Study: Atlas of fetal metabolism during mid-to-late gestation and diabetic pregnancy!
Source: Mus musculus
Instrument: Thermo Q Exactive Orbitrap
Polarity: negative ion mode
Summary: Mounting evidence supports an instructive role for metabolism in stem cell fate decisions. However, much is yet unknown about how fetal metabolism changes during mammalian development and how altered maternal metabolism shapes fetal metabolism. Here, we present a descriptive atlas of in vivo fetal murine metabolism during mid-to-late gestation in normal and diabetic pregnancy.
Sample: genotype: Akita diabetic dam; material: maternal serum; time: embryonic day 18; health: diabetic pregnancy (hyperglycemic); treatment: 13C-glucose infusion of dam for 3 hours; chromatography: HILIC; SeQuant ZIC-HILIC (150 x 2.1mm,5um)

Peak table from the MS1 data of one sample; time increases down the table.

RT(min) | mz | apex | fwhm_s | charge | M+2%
10.69 | 191.0299 | 2.6e5 | 23 | - | -
10.69 | 192.0923 | 2.2e5 | 20 | - | -
10.69 | 190.9823 | 2.1e5 | 23 | - | -
10.69 | 192.0307 | 2.0e5 | 23 | - | -
10.69 | 191.9947 | 1.7e5 | 23 | - | -
10.69 | 191.9530 | 1.7e5 | 16 | - | -
10.69 | 192.0114 | 1.6e5 | 16 | - | -
10.69 | 193.0959 | 1.6e5 | 20 | - | -
10.69 | 182.9905 | 1.4e5 | 171 | - | -
10.69 | 190.9954 | 1.4e5 | 16 | 1 | -
10.69 | 308.0468 | 1.4e5 | 39 | - | -
10.69 | 191.0326 | 1.3e5 | 20 | - | -
10.69 | 191.0408 | 1.2e5 | 16 | - | -
10.69 | 114.0172 | 1.2e5 | 23 | - | -
10.69 | 192.9557 | 1.2e5 | 20 | - | -
10.69 | 430.9153 | 1.1e5 | 16 | - | -
10.69 | 408.9328 | 9.6e4 | 13 | - | -
10.69 | 406.9905 | 9.0e4 | 13 | - | -
10.69 | 326.9417 | 7.5e4 | 20 | - | -
10.69 | 362.9177 | 7.1e4 | 16 | - | -
10.69 | 191.9850 | 6.0e4 | 20 | - | -
10.69 | 194.0998 | 5.9e4 | 16 | - | -
10.69 | 199.1688 | 4.5e4 | 380 | - | -
10.69 | 312.9313 | 4.3e4 | 16 | - | -
10.69 | 371.9727 | 3.9e4 | 26 | - | -
10.69 | 84.0201 | 3.8e4 | 20 | - | -
10.69 | 194.0375 | 3.7e4 | 23 | - | -
10.69 | 111.0200 | 3.7e4 | 16 | - | -
10.69 | 213.0769 | 3.3e4 | 53 | - | -
10.69 | 111.0382 | 3.3e4 | 20 | - | -
10.69 | 131.0333 | 3.2e4 | 373 | - | -
10.69 | 128.0099 | 3.2e4 | 26 | - | -
10.69 | 250.9853 | 3.1e4 | 30 | - | -
10.69 | 246.9604 | 3.0e4 | 115 | - | -
10.69 | 374.9578 | 2.7e4 | 33 | - | -
10.69 | 408.0078 | 2.6e4 | 43 | - | -
10.69 | 110.9769 | 2.0e4 | 16 | - | -
10.69 | 110.9754 | 1.8e4 | 20 | - | -
10.69 | 163.0597 | 1.7e4 | 154 | - | -
10.69 | 450.9461 | 1.6e4 | 27 | - | -
